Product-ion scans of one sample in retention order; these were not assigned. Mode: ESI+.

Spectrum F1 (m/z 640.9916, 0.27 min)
602.0194	100
401.4133	72
595.1638	61
521.8040	59
484.8566	57
624.2012	46
385.8878	44
481.0060	43

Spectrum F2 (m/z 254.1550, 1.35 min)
195.1120	100
167.1172	40
125.0718	17
194.1289	16
196.1155	14
98.0597	9
122.0965	4
168.1217	3
97.0769	3
154.0715	3
193.0985	2
110.0707	2
153.0669	2
126.0702	2

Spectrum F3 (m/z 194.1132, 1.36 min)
135.0433	100
107.0496	85
186.9944	17
107.9529	8
131.0329	8
140.9578	7
136.0453	7
130.9838	7
105.0696	7
152.9925	7
105.9486	6
123.0882	6
144.9553	6
178.1227	6

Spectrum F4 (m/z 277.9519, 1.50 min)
262.9348	100
244.9250	34
263.9331	16
208.9003	16
226.9115	12
260.9763	12
261.0101	8
209.9003	8
195.0843	8
236.9069	7
229.9591	7
264.9407	7
197.9559	6
260.9026	6

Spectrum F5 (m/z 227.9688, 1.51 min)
202.9643	100
166.9458	60
212.9474	52
184.9557	45
194.9400	25
203.9383	20
148.9369	17
167.9516	16
204.9389	13
132.9405	12
150.9139	11
203.9626	11
176.9328	9
130.9248	9

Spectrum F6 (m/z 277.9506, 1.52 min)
262.9317	100
244.9245	27
263.9327	26
226.9124	14
264.9338	12
208.9034	11
209.9026	10
207.9454	9
243.9738	8
260.9519	8
205.1011	8
149.9072	8
262.9867	7
145.0995	6

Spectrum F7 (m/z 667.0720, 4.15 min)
622.0292	100
540.0047	11
623.0397	10
624.0429	4
533.7588	3
621.6609	2
352.9503	2
289.9503	2
386.8605	2
466.7177	2
648.9778	2
520.0060	2
271.9355	2
383.2504	2

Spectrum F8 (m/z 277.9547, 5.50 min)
262.9341	100
226.9111	20
244.9304	14
245.9263	12
263.9354	11
207.0571	9
266.9459	9
227.9125	8
246.9119	8
191.9295	8
264.9283	8
224.9156	8
208.9060	8
259.0328	8

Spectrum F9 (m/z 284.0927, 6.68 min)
152.0581	100
265.8918	23
153.0391	13
110.0325	10
171.0269	10
281.9146	8
252.9325	8
258.9113	8
188.9218	7
144.0582	7
263.9028	7
109.0901	7
135.0322	7
222.9492	7

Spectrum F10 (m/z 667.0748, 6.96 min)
622.0297	100
623.0344	13
539.9963	10
558.0088	4
497.1191	4
333.9680	3
415.9654	3
304.9858	3
455.9792	3
549.6574	2
611.7342	2

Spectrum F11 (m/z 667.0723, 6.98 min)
622.0285	100
623.0508	12
540.0067	10
558.0191	5
478.0008	4
153.0339	3
577.7167	3
248.9792	3
541.0035	3
599.7243	3
629.9846	3
526.8468	3
415.3780	3
523.7761	3

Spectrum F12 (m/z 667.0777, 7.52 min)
622.0305	100
540.0148	14
623.0396	13
477.9916	12
393.9659	6
645.9271	5
622.1486	4
413.9672	4
602.0395	4
232.9256	4
540.9997	4
558.0108	4
112.9942	3

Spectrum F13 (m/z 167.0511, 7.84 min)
151.0243	100
133.0139	25
167.0542	15
150.0473	9
134.0134	8
115.0017	7
152.0192	5
153.0255	5
121.0835	4
124.0894	4
149.0474	4
131.0390	3
156.9951	3
131.0627	3

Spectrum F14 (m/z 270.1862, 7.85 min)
211.1442	100
183.1488	80
166.1212	19
212.1478	17
184.1510	10
141.1039	10
253.1655	10
138.1277	8
98.0621	6
210.1604	6
256.9796	5
182.1653	5
225.1638	4
167.1288	3

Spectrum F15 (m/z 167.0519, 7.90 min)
151.0220	100
133.0124	31
167.0553	28
141.1015	19
152.0210	16
153.0213	12
122.0231	10
152.0716	10
115.0034	10
116.9652	9
106.0648	9
121.0768	8
149.0557	7
134.0130	6

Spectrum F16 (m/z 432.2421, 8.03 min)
387.1915	100
388.1850	47
249.1603	29
164.1038	18
389.1802	14
260.0931	11
103.1233	10
218.0952	8
221.1630	8
222.1434	7
256.1163	7
278.8607	7
317.1264	7
287.1007	7

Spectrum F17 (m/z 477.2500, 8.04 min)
432.2039	100
433.2115	26
294.1711	25
276.1638	13
414.1970	12
110.0773	9
163.1108	8
219.0968	8
418.1877	7
334.1861	7
237.1132	7
95.0616	7
220.1301	6
312.1747	6

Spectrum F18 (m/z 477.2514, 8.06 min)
432.2028	100
294.1696	26
433.2086	24
414.1945	15
295.1696	13
386.1975	8
387.2079	8
266.1813	7
415.1833	7
238.1119	5
312.1934	5
191.1106	5
240.1364	5
215.0897	4

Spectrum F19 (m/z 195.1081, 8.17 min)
98.0596	100
135.0440	28
176.9834	17
107.0521	11
107.0880	11
171.0200	10
176.0582	8
181.0777	6
107.0313	6
161.9185	5
139.0564	5

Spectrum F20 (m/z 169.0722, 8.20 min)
169.0750	100
115.0557	37
133.0155	12
142.0655	4
141.0574	4
116.0533	4

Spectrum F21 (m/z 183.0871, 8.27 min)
115.0542	100
168.0674	41
142.0658	36
167.0612	15
116.0579	8
129.0699	6
156.0796	6
140.0502	6
141.0551	5
181.0770	5
116.9732	4

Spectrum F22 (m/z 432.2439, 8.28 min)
182.1275	100
137.0723	98
125.0733	26
249.1623	26
387.1937	21
109.0436	21
250.1603	18
261.1176	18
221.1623	16
389.1731	15
255.1354	14
102.0892	14
183.1349	13
421.8119	12

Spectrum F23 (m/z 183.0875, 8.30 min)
115.0554	100
142.0663	53
168.0743	40
109.0890	33
140.0503	25
166.0922	25
100.9251	24
121.0534	22
118.9383	21
167.0575	21
128.9464	20
103.0863	18
141.8888	18

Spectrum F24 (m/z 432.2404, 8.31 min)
137.0703	100
182.1285	87
249.1603	37
221.1656	34
175.9964	26
250.1642	23
197.1268	21
192.1072	20
388.1668	19
387.1918	18
125.0735	18
101.0631	15
193.1337	15
229.1576	14

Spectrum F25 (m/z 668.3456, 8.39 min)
622.0288	100
623.0403	15
229.1577	11
440.2420	10
540.0056	9
184.1033	7
212.1007	7
456.9897	6
240.0997	5
266.1134	5
271.9706	5
475.9815	5
476.0083	5
175.1057	5

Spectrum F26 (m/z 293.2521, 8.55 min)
219.1755	100
249.1585	29
220.1720	12
238.9882	10
219.2570	9
114.9798	9
146.9607	8
189.9773	8
257.0062	8
153.1086	8
137.0768	8
202.9860	7
218.0626	7
123.0779	7

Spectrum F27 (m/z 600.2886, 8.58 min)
209.1286	100
263.1371	78
153.1381	52
338.1706	44
181.1337	39
264.1421	14
210.1310	10
339.1650	9
241.1174	7
154.1447	6
310.1775	6
337.1671	5
182.1389	5
261.1238	5

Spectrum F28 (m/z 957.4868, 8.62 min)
314.1707	100
644.3349	27
434.2040	27
315.1739	24
226.1195	15
524.3045	14
435.2075	12
617.3650	11
771.1350	11
254.1150	10
645.5836	9
300.1109	9
314.1062	9
115.0905	8

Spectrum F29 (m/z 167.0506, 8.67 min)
151.0218	100
133.0128	49
137.1085	11
149.1086	10
117.9338	9
150.0868	9
117.0020	8

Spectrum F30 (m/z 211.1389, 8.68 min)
154.0733	100
138.1272	23
194.1170	21
114.0925	14
166.1204	10
183.1480	10
153.0634	9
148.9360	8
139.1338	8
123.0787	8
155.0744	7
98.0037	6
169.0864	6
111.9809	5

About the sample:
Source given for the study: Colostethus panamansis
Instrument: maXis
Study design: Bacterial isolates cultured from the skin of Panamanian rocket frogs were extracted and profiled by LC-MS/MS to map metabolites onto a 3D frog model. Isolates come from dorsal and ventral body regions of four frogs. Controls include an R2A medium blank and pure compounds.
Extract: ethyl acetate
Setting: dorsal skin
Medium: R2A broth
Data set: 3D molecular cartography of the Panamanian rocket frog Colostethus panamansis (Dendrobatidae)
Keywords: Colostethus panamansis, 3D molecular cartography, skin-associated bacteria
Accession: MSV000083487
